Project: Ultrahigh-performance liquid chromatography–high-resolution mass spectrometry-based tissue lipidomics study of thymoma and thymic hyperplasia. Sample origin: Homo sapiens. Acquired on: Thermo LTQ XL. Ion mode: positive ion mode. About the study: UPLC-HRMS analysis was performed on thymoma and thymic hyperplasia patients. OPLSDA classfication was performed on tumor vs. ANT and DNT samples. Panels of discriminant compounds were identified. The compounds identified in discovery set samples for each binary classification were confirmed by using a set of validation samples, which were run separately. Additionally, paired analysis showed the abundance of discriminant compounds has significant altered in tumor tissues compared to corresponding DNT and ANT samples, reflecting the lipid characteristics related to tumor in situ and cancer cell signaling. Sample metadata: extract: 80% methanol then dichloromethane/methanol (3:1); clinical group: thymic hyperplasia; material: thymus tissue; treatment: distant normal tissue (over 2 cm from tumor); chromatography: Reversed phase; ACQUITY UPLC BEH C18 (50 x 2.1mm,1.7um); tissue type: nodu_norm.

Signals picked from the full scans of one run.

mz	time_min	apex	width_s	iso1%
550.393	2.86	2.1e5	15	22
167.013	2.86	1.2e5	26	-
102.127	2.91	5.0e5	9	-
102.127	2.98	5.1e5	5	-
177.034	3.00	1.3e5	55	-
121.122	3.02	8.9e4	20	-
132.102	3.02	8.8e4	9	-
102.127	3.04	5.2e5	5	-
488.395	3.06	2.2e5	13	20
118.086	3.06	1.0e5	17	-
102.127	3.07	5.2e5	4	-
516.426	3.07	2.8e5	15	23
102.127	3.13	5.3e5	8	-
167.013	3.22	1.2e5	21	-
102.127	3.24	5.6e5	8	-
121.122	3.31	8.6e4	16	-
118.086	3.34	1.0e5	17	-
102.127	3.36	5.2e5	4	-
102.127	3.44	5.7e5	6	-
102.127	3.51	5.8e5	8	-
118.086	3.51	1.1e5	21	-
102.127	3.62	5.3e5	4	-
102.127	3.73	5.9e5	18	7
174.160	3.74	9.5e4	96	-
121.122	3.78	9.8e4	26	-
118.086	3.83	9.7e4	37	-
429.375	3.87	4.0e5	14	25
174.160	3.96	9.5e4	12	-
476.411	3.98	6.7e5	14	31
431.353	3.98	6.6e5	15	28
102.127	4.06	5.8e5	12	-
121.122	4.19	1.3e5	9	-
512.504	4.20	6.4e5	14	34
102.127	4.24	6.0e5	12	-
102.127	4.27	5.7e5	3	-
462.147	4.34	1.6e5	16	18
174.160	4.36	9.1e4	50	-
102.127	4.38	6.3e5	6	-
177.034	4.41	1.2e5	40	-
102.127	4.45	5.8e5	6	-
102.127	4.48	5.5e5	3	-
544.458	4.52	4.2e5	13	30
516.426	4.52	4.0e5	13	26
177.034	4.52	1.2e5	4	-
102.127	4.59	5.7e5	7	-
177.034	4.59	1.2e5	4	-
132.102	4.61	8.9e4	13	-
121.122	4.64	1.6e5	28	-
177.034	4.66	1.2e5	4	-
118.086	4.66	9.7e4	28	4
102.127	4.67	5.9e5	12	-
675.546	4.69	1.3e6	14	42
121.122	4.78	1.6e5	16	-
1153.722	5.03	1.0e5	4	46
174.160	5.03	9.7e4	66	-
701.562	5.07	2.9e6	8	44
102.127	5.07	6.7e5	22	-
830.572	5.07	2.9e5	7	35
730.541	5.10	1.2e6	17	41
338.342	5.12	4.2e5	18	18
121.122	5.12	1.8e5	14	-
384.348	5.13	2.8e6	63	25
177.034	5.13	1.7e5	43	2
250.957	5.13	8.5e4	16	-
189.103	5.15	2.1e5	17	-
369.352	5.15	9.2e4	9	16
406.330	5.16	5.5e5	15	21
311.014	5.16	1.6e5	16	-
167.013	5.16	9.0e4	118	2
237.092	5.18	2.2e5	265	4
431.352	5.18	1.8e5	11	13
186.044	5.18	9.3e4	69	-
416.365	5.20	3.0e5	14	19
102.127	5.21	5.8e5	8	-
132.102	5.23	9.9e4	100	-
807.576	5.24	2.4e6	16	24
429.374	5.24	6.0e5	18	24
806.573	5.29	4.7e6	16	-
121.122	5.31	1.9e5	16	-
756.557	5.34	3.1e6	34	48
780.557	5.34	1.6e6	14	47
102.127	5.34	6.8e5	10	-
118.086	5.34	1.1e5	47	-
876.561	5.37	1.3e5	24	39
689.562	5.38	2.8e6	14	43
102.127	5.48	7.0e5	4	-
782.572	5.49	5.4e6	17	48
102.127	5.51	6.7e5	9	-
102.127	5.57	6.3e5	6	-
902.578	5.59	3.9e5	24	35
540.535	5.61	2.8e5	14	26
429.406	5.62	1.5e6	47	26
121.122	5.62	1.9e5	8	-
764.523	5.64	9.7e4	17	-
102.127	5.67	5.8e5	5	-
878.577	5.67	2.0e5	13	38
536.166	5.69	3.7e5	18	34
102.127	5.73	5.7e5	10	-
177.034	5.73	1.1e5	51	-
719.572	5.75	4.3e5	14	32
